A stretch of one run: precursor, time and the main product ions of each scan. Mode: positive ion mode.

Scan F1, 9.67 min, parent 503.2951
[501.376, 100] | [501.343, 86] | [382.039, 41] | [343.115, 38] | [437.235, 36] | [458.277, 36] | [339.216, 34] | [456.203, 34] | [500.175, 31] | [366.913, 30] | [457.271, 30] | [501.199, 30] | [303.160, 29] | [245.074, 28] | [140.974, 27] | [236.145, 27] | [203.109, 26] | [256.957, 26] | [307.188, 25] | [147.080, 24] | [335.083, 24] | [350.245, 24]

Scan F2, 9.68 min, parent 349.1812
[347.156, 100] | [309.089, 86] | [341.121, 71] | [311.092, 70] | [281.974, 59] | [306.023, 58] | [147.004, 49] | [347.203, 49] | [282.198, 46] | [346.992, 42] | [251.092, 41] | [285.261, 41] | [131.003, 39] | [186.118, 36] | [261.952, 34] | [333.149, 34] | [197.036, 32] | [274.195, 32] | [300.789, 32] | [162.995, 29] | [198.985, 29] | [332.148, 27]

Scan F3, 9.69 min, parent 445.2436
[445.238, 100] | [443.334, 42] | [399.248, 6] | [400.254, 5] | [196.985, 5] | [208.899, 5] | [277.321, 5] | [90.979, 4] | [295.962, 4] | [303.856, 4] | [442.310, 4] | [291.117, 4] | [93.033, 3] | [176.978, 3] | [184.982, 3] | [214.098, 3] | [371.265, 3] | [430.702, 3] | [311.040, 3] | [149.013, 3] | [307.188, 3] | [402.120, 3]

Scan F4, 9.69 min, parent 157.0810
[157.082, 100] | [90.976, 11] | [135.982, 10] | [115.953, 6] | [79.018, 5]

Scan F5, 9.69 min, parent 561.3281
[561.325, 100] | [559.376, 93] | [559.513, 32] | [282.278, 23] | [310.310, 19] | [515.317, 19] | [239.086, 10] | [552.297, 8] | [327.339, 7] | [203.057, 7] | [158.972, 7] | [389.091, 6] | [262.091, 6] | [184.979, 6] | [405.201, 6] | [99.079, 6] | [143.080, 6] | [384.249, 6] | [517.313, 6] | [559.280, 6] | [149.102, 5] | [166.129, 5]

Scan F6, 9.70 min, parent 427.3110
[267.119, 100] | [407.007, 68] | [184.068, 64] | [269.140, 64] | [190.901, 62] | [410.162, 62] | [189.009, 55] | [369.182, 55] | [411.149, 53] | [383.161, 51] | [425.357, 51] | [411.111, 49] | [177.011, 47] | [217.077, 47] | [261.089, 43] | [184.982, 40] | [203.065, 40] | [207.097, 40] | [256.965, 40] | [367.202, 40] | [399.150, 40] | [311.285, 38]

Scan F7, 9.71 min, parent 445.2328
[443.330, 100] | [399.237, 64] | [443.218, 27] | [400.231, 24] | [156.943, 22] | [387.168, 21] | [87.044, 18] | [158.971, 17] | [376.956, 16] | [430.121, 16] | [358.121, 15] | [90.977, 14] | [206.893, 14] | [82.944, 13] | [425.341, 13] | [258.980, 12] | [199.081, 12] | [151.006, 11] | [249.040, 11] | [277.071, 11] | [337.099, 11] | [290.182, 10]

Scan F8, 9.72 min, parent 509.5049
[509.499, 100] | [282.281, 83] | [254.250, 67] | [299.309, 31] | [281.298, 31] | [255.252, 20] | [253.259, 18] | [283.285, 16] | [271.273, 14] | [507.328, 11] | [80.947, 9] | [291.104, 8] | [238.119, 8] | [281.761, 7] | [199.993, 7] | [506.336, 7] | [107.969, 7] | [254.190, 7] | [177.116, 7] | [203.030, 7] | [329.244, 7] | [375.959, 6]

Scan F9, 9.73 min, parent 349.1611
[309.077, 100] | [347.177, 94] | [268.060, 84] | [331.199, 80] | [308.984, 72] | [293.171, 70] | [268.034, 66] | [255.047, 62] | [205.041, 60] | [214.016, 52] | [280.978, 52] | [268.091, 50] | [303.042, 50] | [333.152, 50] | [190.090, 46] | [195.067, 42] | [291.176, 42] | [346.974, 40] | [280.860, 36]

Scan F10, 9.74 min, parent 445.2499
[443.333, 100] | [399.243, 20] | [443.231, 17] | [261.131, 13] | [189.026, 12] | [442.286, 12] | [277.038, 11] | [235.145, 10] | [270.943, 10] | [397.826, 10] | [166.002, 9] | [242.014, 9] | [344.330, 9] | [322.847, 9] | [166.057, 8] | [312.189, 8] | [371.234, 8] | [400.292, 8] | [442.253, 8] | [259.006, 8] | [274.938, 8] | [226.958, 8]

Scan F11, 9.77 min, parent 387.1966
[387.198, 100] | [385.258, 47] | [385.291, 16] | [341.196, 10] | [229.070, 6] | [371.221, 5] | [317.217, 4] | [269.875, 4] | [372.237, 4] | [339.349, 3] | [141.094, 3] | [80.947, 3] | [224.001, 3] | [199.070, 3] | [321.133, 3] | [372.221, 3] | [377.910, 3] | [327.041, 3] | [281.051, 2] | [382.777, 2] | [385.187, 2] | [329.107, 2]

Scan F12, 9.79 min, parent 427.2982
[427.302, 100] | [425.227, 5] | [81.074, 4] | [190.053, 3] | [342.951, 3] | [398.065, 3] | [413.317, 3] | [401.740, 3] | [218.939, 3] | [290.107, 3] | [390.338, 3] | [143.007, 3] | [267.154, 3] | [235.111, 2] | [317.165, 2] | [271.204, 2] | [297.084, 2] | [383.230, 2] | [425.294, 2] | [291.116, 2] | [425.377, 2] | [213.007, 2]

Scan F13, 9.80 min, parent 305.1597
[305.157, 100] | [303.151, 20] | [107.965, 10] | [303.118, 9] | [80.948, 8] | [150.050, 8] | [147.013, 7] | [207.095, 7] | [282.908, 7] | [105.032, 7] | [289.127, 7] | [131.073, 6] | [234.016, 6] | [247.142, 6] | [303.185, 5] | [203.124, 5]

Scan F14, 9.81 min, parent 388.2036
[388.204, 100] | [341.195, 41] | [386.254, 31] | [330.204, 17] | [133.088, 15] | [330.904, 14] | [165.013, 13] | [386.293, 12] | [320.993, 11] | [300.148, 11] | [217.044, 10] | [252.874, 10] | [283.153, 10] | [323.190, 10] | [327.198, 10] | [342.167, 10] | [385.290, 9] | [177.110, 9] | [299.143, 9] | [278.093, 8] | [155.969, 8] | [304.988, 8]

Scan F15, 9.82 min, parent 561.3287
[561.326, 100] | [559.383, 70] | [559.522, 37] | [515.323, 13] | [310.307, 10] | [282.274, 10] | [299.305, 7] | [457.284, 6] | [379.019, 5] | [559.234, 5] | [516.346, 5] | [204.067, 4] | [507.335, 4] | [215.138, 4] | [196.820, 4] | [418.235, 4] | [242.282, 4] | [390.123, 4] | [467.333, 3] | [80.947, 3] | [90.091, 3] | [184.891, 3]

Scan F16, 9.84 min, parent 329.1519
[329.156, 100] | [124.092, 27] | [283.149, 13] | [259.918, 12] | [90.975, 11] | [107.963, 11] | [327.216, 11] | [327.247, 11] | [158.964, 10] | [272.944, 10] | [80.945, 9] | [286.994, 9] | [293.127, 9] | [157.988, 9] | [149.047, 8] | [162.906, 8] | [283.176, 8] | [314.061, 8] | [135.005, 8] | [285.215, 8] | [120.987, 8] | [194.051, 7]

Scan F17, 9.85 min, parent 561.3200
[561.326, 100] | [559.374, 58] | [559.519, 34] | [310.315, 11] | [515.320, 7] | [559.305, 7] | [299.309, 6] | [559.454, 5] | [246.935, 5] | [471.945, 5] | [99.084, 5] | [424.985, 5] | [123.123, 4] | [559.128, 4] | [391.957, 4] | [523.214, 4] | [81.072, 4] | [471.220, 4] | [203.054, 4] | [345.190, 4] | [411.276, 4] | [557.301, 4]

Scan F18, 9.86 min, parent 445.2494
[443.332, 100] | [399.236, 33] | [443.262, 14] | [90.975, 14] | [132.986, 13] | [299.161, 12] | [293.186, 12] | [315.144, 11] | [327.113, 10] | [315.186, 9] | [400.229, 9] | [187.075, 8] | [275.099, 8] | [248.952, 8] | [216.923, 7] | [341.192, 7] | [106.870, 7] | [273.125, 7] | [286.994, 7] | [279.098, 7] | [342.861, 7] | [429.298, 7]

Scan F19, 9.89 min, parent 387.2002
[387.201, 100] | [385.258, 25] | [385.293, 16] | [341.190, 12] | [211.214, 6] | [221.920, 4] | [233.072, 3] | [318.975, 3] | [384.728, 3] | [319.066, 3] | [279.235, 3] | [255.159, 3] | [317.217, 3] | [342.006, 3] | [90.981, 3] | [132.984, 3] | [305.057, 3] | [218.989, 3] | [259.146, 3] | [304.980, 2] | [317.920, 2] | [339.191, 2]

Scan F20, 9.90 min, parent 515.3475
[512.496, 100] | [90.976, 94] | [345.124, 83] | [513.383, 77] | [469.303, 71] | [242.072, 65] | [513.816, 65] | [457.938, 63] | [275.116, 60] | [257.266, 58] | [433.187, 58] | [512.341, 58] | [80.947, 56] | [184.890, 56] | [251.062, 56] | [349.280, 56] | [455.005, 56] | [130.161, 54] | [131.071, 54] | [128.045, 52] | [328.203, 52] | [449.163, 52]

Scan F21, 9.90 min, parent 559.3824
[559.383, 100] | [557.370, 18] | [515.330, 15] | [337.221, 10] | [203.124, 9] | [87.043, 9] | [556.330, 9] | [556.281, 9] | [473.273, 9] | [556.373, 8] | [205.044, 7] | [458.269, 7] | [233.187, 7] | [386.912, 7] | [206.139, 7] | [333.144, 7] | [263.925, 6] | [522.960, 6] | [556.875, 6] | [265.150, 6] | [557.448, 6] | [168.899, 5]

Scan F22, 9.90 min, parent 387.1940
[341.196, 100] | [385.257, 59] | [385.189, 28] | [325.096, 17] | [111.954, 16] | [333.937, 16] | [82.945, 15] | [184.977, 15] | [212.103, 15] | [217.084, 15] | [384.846, 15] | [223.068, 14] | [216.970, 13] | [319.217, 13] | [103.012, 13] | [163.000, 13] | [218.912, 13] | [348.999, 13] | [177.107, 12] | [341.143, 12] | [168.986, 12] | [208.966, 12]

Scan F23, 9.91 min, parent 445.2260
[443.331, 100] | [399.236, 81] | [90.978, 34] | [149.119, 25] | [117.092, 22] | [270.991, 19] | [257.078, 17] | [298.029, 17] | [172.986, 16] | [213.069, 16] | [137.018, 15] | [371.239, 14] | [260.039, 14] | [384.952, 14] | [401.209, 14] | [438.322, 14] | [442.279, 14] | [319.920, 13] | [363.002, 13] | [287.104, 11] | [362.830, 11] | [380.932, 11]

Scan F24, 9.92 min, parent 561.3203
[561.325, 100] | [559.380, 52] | [559.517, 35] | [310.319, 9] | [550.308, 5] | [437.191, 4] | [516.309, 4] | [558.360, 4] | [333.079, 4] | [280.862, 4] | [158.965, 3] | [427.190, 3] | [101.071, 3] | [184.090, 3] | [190.907, 3] | [335.048, 3] | [524.370, 3] | [302.828, 3] | [191.021, 3] | [167.115, 3] | [245.113, 3] | [107.969, 3]

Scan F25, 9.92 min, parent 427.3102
[388.007, 100] | [90.973, 78] | [156.952, 66] | [226.949, 60] | [88.076, 54] | [199.132, 54] | [283.034, 52] | [188.965, 50] | [371.193, 46] | [341.095, 44] | [255.111, 42] | [270.143, 42] | [289.335, 42] | [258.883, 38] | [357.019, 38] | [339.229, 36] | [341.014, 36] | [383.230, 34] | [358.215, 32]

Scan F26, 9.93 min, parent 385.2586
[385.253, 100] | [383.271, 83] | [341.189, 37] | [184.979, 22] | [283.151, 19] | [338.337, 19] | [358.817, 16] | [383.160, 16] | [203.071, 14] | [133.085, 14] | [148.971, 12] | [227.054, 12] | [131.961, 12] | [297.278, 12] | [340.991, 12] | [366.223, 12] | [172.124, 11] | [258.963, 11] | [107.968, 10] | [205.080, 10] | [209.116, 10] | [383.214, 10]

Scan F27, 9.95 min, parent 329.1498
[283.152, 100] | [90.976, 89] | [184.974, 65] | [259.130, 62] | [190.026, 42] | [165.116, 41] | [327.146, 41] | [288.975, 38] | [327.115, 35] | [327.252, 33] | [99.083, 32] | [259.052, 32] | [263.875, 32] | [282.275, 30] | [245.081, 29] | [179.071, 26]

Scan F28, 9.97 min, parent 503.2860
[503.283, 100] | [457.282, 17] | [501.378, 14] | [255.081, 7] | [206.964, 7] | [501.332, 7] | [387.199, 6] | [437.195, 6] | [295.090, 6] | [399.226, 6] | [459.291, 6] | [465.014, 5] | [147.050, 5] | [500.221, 5] | [163.009, 5] | [184.887, 5] | [373.073, 5] | [447.264, 5] | [168.072, 5] | [125.019, 5] | [198.084, 5] | [342.772, 5]

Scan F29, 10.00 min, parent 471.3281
[471.328, 100] | [469.347, 12] | [468.375, 7] | [116.996, 5] | [171.135, 5] | [243.017, 5] | [343.160, 5] | [166.029, 4] | [283.169, 4] | [386.970, 4] | [168.070, 4] | [243.101, 4] | [86.103, 4] | [347.235, 4] | [133.060, 3] | [236.879, 3] | [284.990, 3] | [190.903, 3] | [284.931, 3] | [295.110, 3] | [337.196, 3] | [469.384, 3]

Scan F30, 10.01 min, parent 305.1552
[305.155, 100] | [138.913, 11] | [303.183, 11] | [235.070, 8] | [303.137, 8] | [277.266, 8] | [104.991, 8] | [219.057, 8] | [80.948, 7] | [223.086, 7] | [267.043, 7] | [303.228, 7] | [188.906, 6] | [247.129, 6] | [303.108, 6] | [95.051, 6] | [237.994, 6] | [107.951, 5] | [135.105, 5]

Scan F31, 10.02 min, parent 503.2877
[503.286, 100] | [501.378, 12] | [457.275, 10] | [501.340, 9] | [199.004, 5] | [415.226, 4] | [132.095, 4] | [174.090, 4] | [185.116, 4] | [196.214, 4] | [337.237, 4] | [438.157, 4] | [243.119, 3] | [437.193, 3] | [447.042, 3] | [217.893, 3] | [300.054, 3] | [482.956, 3] | [257.298, 3] | [329.068, 3] | [400.252, 3] | [501.162, 3]

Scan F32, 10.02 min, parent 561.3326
[561.327, 100] | [559.380, 67] | [559.515, 31] | [515.321, 9] | [457.286, 8] | [282.290, 5] | [559.592, 5] | [145.101, 4] | [559.301, 4] | [243.057, 4] | [311.066, 4] | [395.031, 4] | [461.278, 3] | [545.533, 3] | [99.077, 3] | [152.001, 3] | [327.346, 3] | [516.325, 3] | [163.034, 3] | [226.966, 3] | [299.303, 3] | [153.055, 3]

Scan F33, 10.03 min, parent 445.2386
[445.240, 100] | [443.303, 22] | [443.341, 19] | [226.948, 4] | [399.241, 4] | [156.101, 4] | [277.108, 4] | [341.192, 3] | [107.974, 3] | [177.085, 3] | [340.352, 3] | [251.995, 3] | [411.223, 3] | [219.212, 3] | [298.100, 3] | [224.005, 3] | [249.151, 3] | [443.195, 3] | [243.952, 3] | [258.939, 3] | [275.153, 3] | [342.193, 3]

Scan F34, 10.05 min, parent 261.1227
[163.072, 100] | [259.154, 90] | [227.133, 80] | [206.118, 60] | [246.157, 57]

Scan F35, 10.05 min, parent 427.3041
[427.306, 100] | [226.951, 14] | [425.216, 10] | [296.892, 7] | [135.105, 6] | [425.454, 6] | [133.024, 6] | [157.086, 5] | [289.134, 5] | [295.119, 5] | [423.739, 5] | [229.899, 4] | [387.996, 4] | [200.952, 4] | [367.325, 4] | [190.977, 4] | [271.118, 4] | [178.052, 3] | [269.231, 3] | [359.005, 3] | [411.143, 3] | [423.812, 3]

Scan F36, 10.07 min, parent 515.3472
[156.968, 100] | [244.981, 80] | [513.479, 77] | [242.848, 70] | [269.133, 70] | [419.256, 70] | [217.807, 68] | [513.325, 68] | [208.950, 66] | [314.154, 64] | [377.313, 59] | [288.835, 57] | [380.929, 57] | [411.279, 57] | [513.413, 57] | [289.135, 55] | [512.533, 55] | [337.047, 52] | [191.073, 48] | [238.948, 48] | [292.191, 48] | [469.943, 48]

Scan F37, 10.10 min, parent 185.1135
[185.117, 100] | [142.158, 23] | [162.996, 19] | [172.991, 19] | [143.962, 12] | [111.045, 8] | [179.986, 7] | [117.975, 7] | [119.005, 5] | [129.968, 5] | [118.971, 4]

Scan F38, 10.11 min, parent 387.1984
[387.197, 100] | [385.257, 32] | [385.298, 16] | [341.195, 11] | [80.947, 8] | [318.995, 6] | [342.263, 6] | [376.684, 5] | [135.002, 5] | [319.999, 5] | [151.001, 5] | [184.966, 5] | [219.094, 5] | [238.152, 4] | [342.212, 4] | [320.985, 4] | [326.980, 4] | [339.351, 4] | [223.917, 4] | [249.073, 4] | [201.035, 4] | [219.023, 4]

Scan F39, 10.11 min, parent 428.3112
[428.308, 100] | [226.948, 45] | [190.907, 28] | [90.979, 24] | [221.009, 22] | [128.910, 21] | [233.072, 19] | [186.989, 19] | [415.210, 18] | [247.087, 17] | [247.128, 17] | [260.122, 17] | [230.058, 17] | [170.964, 16] | [162.992, 15] | [166.123, 15] | [255.208, 15] | [277.068, 15] | [385.184, 15] | [388.224, 15] | [426.114, 15] | [236.956, 14]

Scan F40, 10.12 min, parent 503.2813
[503.283, 100] | [501.343, 12] | [458.281, 9] | [501.371, 9] | [457.281, 8] | [459.218, 5] | [151.074, 4] | [367.225, 4] | [353.232, 4] | [334.002, 4] | [364.348, 4] | [454.964, 4] | [324.005, 3] | [437.007, 3] | [219.096, 3] | [279.087, 3] | [447.263, 3] | [455.423, 3] | [465.008, 3] | [479.209, 3] | [132.993, 3] | [241.101, 3]

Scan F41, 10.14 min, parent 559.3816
[559.382, 100] | [515.315, 15] | [557.378, 15] | [87.042, 13] | [556.355, 12] | [557.429, 12] | [516.324, 10] | [557.501, 10] | [80.951, 8] | [320.965, 8] | [393.226, 8] | [542.401, 7] | [315.150, 7] | [90.976, 6] | [462.243, 6] | [213.013, 6] | [517.945, 6] | [175.032, 6] | [495.732, 6] | [522.158, 6] | [183.042, 5] | [341.192, 5]

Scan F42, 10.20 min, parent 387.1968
[387.199, 100] | [385.259, 28] | [341.191, 14] | [281.143, 6] | [283.157, 6] | [371.231, 5] | [371.199, 5] | [345.224, 5] | [215.079, 5] | [385.214, 5] | [133.091, 4] | [279.158, 4] | [324.273, 4] | [260.873, 4] | [283.855, 4] | [343.778, 4] | [385.352, 4] | [90.976, 3] | [229.031, 3] | [370.164, 3] | [123.043, 3] | [249.912, 3]

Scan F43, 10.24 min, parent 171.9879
[148.978, 100] | [158.971, 69] | [148.922, 16] | [102.094, 9] | [149.978, 9] | [153.062, 8] | [100.039, 6] | [150.975, 6]

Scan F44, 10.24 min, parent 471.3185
[184.983, 100] | [469.361, 90] | [369.796, 65] | [403.182, 61] | [135.116, 59] | [425.291, 55] | [425.327, 55] | [468.423, 55] | [469.317, 55] | [184.890, 53] | [204.155, 53] | [213.950, 51] | [323.927, 51] | [337.210, 51] | [386.976, 51] | [161.922, 49] | [344.228, 47] | [346.126, 47] | [417.078, 45] | [403.230, 43] | [341.100, 41] | [377.951, 41]

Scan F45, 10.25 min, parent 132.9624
[121.966, 100] | [123.964, 40] | [122.969, 4]

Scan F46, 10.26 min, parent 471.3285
[471.329, 100] | [337.096, 5] | [431.214, 5] | [95.084, 4] | [209.204, 4] | [101.059, 4] | [147.117, 4] | [205.040, 4] | [237.118, 4] | [261.019, 4] | [468.403, 4] | [123.122, 4] | [329.214, 4] | [395.234, 4] | [468.439, 4] | [161.131, 3] | [426.373, 3] | [433.968, 3] | [161.085, 3] | [242.928, 3] | [268.963, 3] | [422.972, 3]

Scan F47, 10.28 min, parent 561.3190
[559.380, 100] | [561.327, 71] | [559.515, 38] | [515.315, 5] | [558.935, 5] | [310.306, 5] | [425.257, 5] | [516.328, 4] | [282.283, 4] | [495.305, 4] | [158.962, 3] | [223.087, 3] | [307.127, 3] | [536.850, 3] | [151.096, 3] | [214.987, 3] | [516.135, 3] | [145.946, 3] | [188.155, 3] | [465.249, 3] | [189.043, 3] | [226.953, 3]

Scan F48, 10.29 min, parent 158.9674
[90.977, 100] | [135.983, 25] | [145.974, 9] | [154.175, 9] | [148.980, 6] | [121.967, 5]

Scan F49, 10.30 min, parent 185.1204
[172.990, 100] | [162.993, 47] | [161.970, 35] | [117.981, 26] | [119.974, 25] | [163.985, 25] | [162.943, 21] | [80.099, 18] | [121.965, 16] | [173.988, 14]

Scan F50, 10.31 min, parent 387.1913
[385.253, 100] | [385.290, 53] | [283.162, 18] | [318.215, 18] | [362.223, 17] | [190.026, 17] | [158.969, 15] | [232.985, 15] | [385.166, 15] | [263.033, 15] | [133.071, 14] | [258.998, 14] | [341.190, 14] | [184.892, 13] | [259.100, 13] | [110.069, 12] | [268.970, 12] | [329.167, 12] | [345.053, 12] | [174.003, 11] | [344.198, 11] | [322.813, 10]

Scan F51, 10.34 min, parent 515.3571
[515.355, 100] | [513.349, 11] | [513.391, 8] | [226.957, 6] | [512.496, 5] | [431.171, 5] | [513.500, 5] | [269.215, 5] | [271.060, 4] | [269.154, 4] | [317.261, 4] | [345.047, 4] | [469.317, 4] | [107.068, 4] | [242.925, 3] | [239.124, 3] | [138.137, 3] | [461.253, 3] | [273.144, 3] | [378.247, 3] | [414.933, 3] | [244.099, 3]

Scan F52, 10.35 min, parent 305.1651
[303.177, 100] | [133.084, 73] | [290.941, 67] | [182.120, 62] | [193.046, 62] | [135.011, 58] | [208.890, 52] | [261.223, 52] | [263.987, 46] | [138.908, 44] | [212.234, 44] | [225.111, 40] | [187.881, 33] | [131.960, 31] | [179.033, 31]

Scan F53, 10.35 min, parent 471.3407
[468.418, 100] | [469.361, 83] | [109.100, 81] | [348.191, 71] | [199.159, 67] | [81.072, 65] | [87.047, 65] | [298.988, 60] | [231.146, 58] | [162.907, 48] | [184.984, 48] | [232.215, 48] | [405.981, 48] | [95.089, 46] | [409.173, 44] | [224.903, 42] | [326.948, 42] | [336.990, 40] | [401.069, 40] | [366.230, 38] | [90.977, 37] | [100.958, 35]

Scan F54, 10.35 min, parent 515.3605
[515.353, 100] | [513.340, 9] | [472.993, 8] | [512.425, 6] | [458.886, 6] | [513.385, 6] | [512.384, 5] | [310.241, 4] | [451.088, 4] | [153.139, 4] | [469.309, 4] | [244.979, 4] | [291.050, 4] | [245.105, 4] | [452.214, 4] | [116.106, 4] | [158.966, 4] | [381.038, 4] | [115.080, 4] | [162.997, 4] | [261.032, 4] | [247.081, 3]

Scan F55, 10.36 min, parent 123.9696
[121.966, 100] | [100.948, 57] | [82.940, 35] | [109.078, 35] | [105.951, 29] | [117.866, 21] | [110.943, 20]

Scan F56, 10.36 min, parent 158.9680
[90.977, 100] | [145.972, 22] | [121.965, 20] | [135.984, 11] | [131.960, 9]

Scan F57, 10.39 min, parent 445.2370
[445.241, 100] | [443.339, 21] | [399.238, 16] | [443.296, 15] | [406.944, 8] | [286.995, 7] | [158.969, 7] | [109.101, 6] | [106.949, 6] | [259.092, 5] | [342.196, 5] | [405.461, 5] | [281.175, 5] | [226.950, 4] | [247.082, 4] | [231.033, 4] | [378.009, 4] | [380.990, 4] | [425.203, 4] | [138.999, 4] | [335.083, 4] | [363.143, 4]

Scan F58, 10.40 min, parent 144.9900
[121.966, 100] | [131.962, 67] | [123.964, 2]

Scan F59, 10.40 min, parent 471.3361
[471.331, 100] | [469.416, 10] | [158.962, 10] | [464.242, 9] | [465.817, 7] | [469.387, 7] | [446.789, 6] | [272.189, 6] | [469.326, 6] | [453.031, 6] | [86.062, 6] | [281.901, 5] | [115.075, 5] | [156.947, 5] | [226.955, 5] | [288.039, 5] | [469.246, 5] | [333.160, 5] | [432.194, 5] | [270.080, 4] | [333.010, 4] | [333.185, 4]

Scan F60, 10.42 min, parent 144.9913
[121.966, 100] | [131.962, 61] | [123.965, 2]

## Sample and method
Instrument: maXis
Study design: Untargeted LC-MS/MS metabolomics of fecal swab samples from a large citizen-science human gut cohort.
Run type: blank
Study: AmericanGut3K dataset
Repository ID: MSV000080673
